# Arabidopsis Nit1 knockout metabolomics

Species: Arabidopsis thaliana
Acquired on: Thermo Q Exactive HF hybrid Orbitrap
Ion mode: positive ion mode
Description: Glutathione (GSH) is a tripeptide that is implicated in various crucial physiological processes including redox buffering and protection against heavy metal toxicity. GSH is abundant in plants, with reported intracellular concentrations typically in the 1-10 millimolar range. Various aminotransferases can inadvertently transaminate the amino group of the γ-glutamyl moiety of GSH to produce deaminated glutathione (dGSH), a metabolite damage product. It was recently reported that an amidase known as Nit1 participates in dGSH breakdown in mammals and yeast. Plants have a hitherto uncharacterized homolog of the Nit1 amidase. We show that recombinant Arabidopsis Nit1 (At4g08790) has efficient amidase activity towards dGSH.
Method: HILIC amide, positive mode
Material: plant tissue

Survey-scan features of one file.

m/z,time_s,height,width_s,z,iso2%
85.0285,379,1.1e6,4,-,-
308.1577,379,2.3e6,3,-,-
104.1072,379,1.4e6,8,-,-
299.1275,379,8.8e5,4,-,-
130.0501,380,3.9e6,6,-,-
146.0636,380,5.5e6,9,-,-
507.1649,380,2.5e6,3,1,-
118.0864,380,2.3e6,4,-,-
84.0445,380,1.7e6,6,-,-
164.1284,380,1.4e6,5,-,-
487.1929,380,7.1e6,2,1,-
88.0759,380,6.9e6,12,1,-
151.0790,380,5.8e6,3,1,-
413.1029,380,5.6e6,9,1,7
215.1505,380,5.4e6,2,1,-
168.0658,380,4.6e6,3,1,-
313.1320,380,4.6e6,3,1,-
326.1273,380,2.4e6,4,1,-
144.9824,380,1.3e6,15,-,-
517.2037,380,1.0e6,2,-,-
122.0602,380,9.9e5,2,-,-
508.1889,380,9.3e5,3,1,-
609.1626,380,8.4e5,7,-,-
205.1009,381,6.5e6,2,1,-
152.0569,381,3.3e6,2,-,-
400.1577,381,1.9e6,2,1,-
102.1279,381,1.5e6,16,-,-
231.1342,381,1.2e6,3,1,-
408.1154,381,9.1e5,2,-,-
197.1731,382,1.8e6,35,-,-
180.1021,382,1.1e6,3,-,-
347.1138,382,2.6e6,3,1,-
608.1597,383,4.6e6,8,-,-
814.3337,383,2.2e6,4,1,-
207.1383,383,1.9e6,3,1,-
473.2027,383,1.7e6,3,1,-
199.1888,383,1.1e6,31,-,-
118.0653,383,2.1e6,11,-,-
483.1652,383,2.1e6,3,1,-
506.2241,383,9.2e5,3,1,-
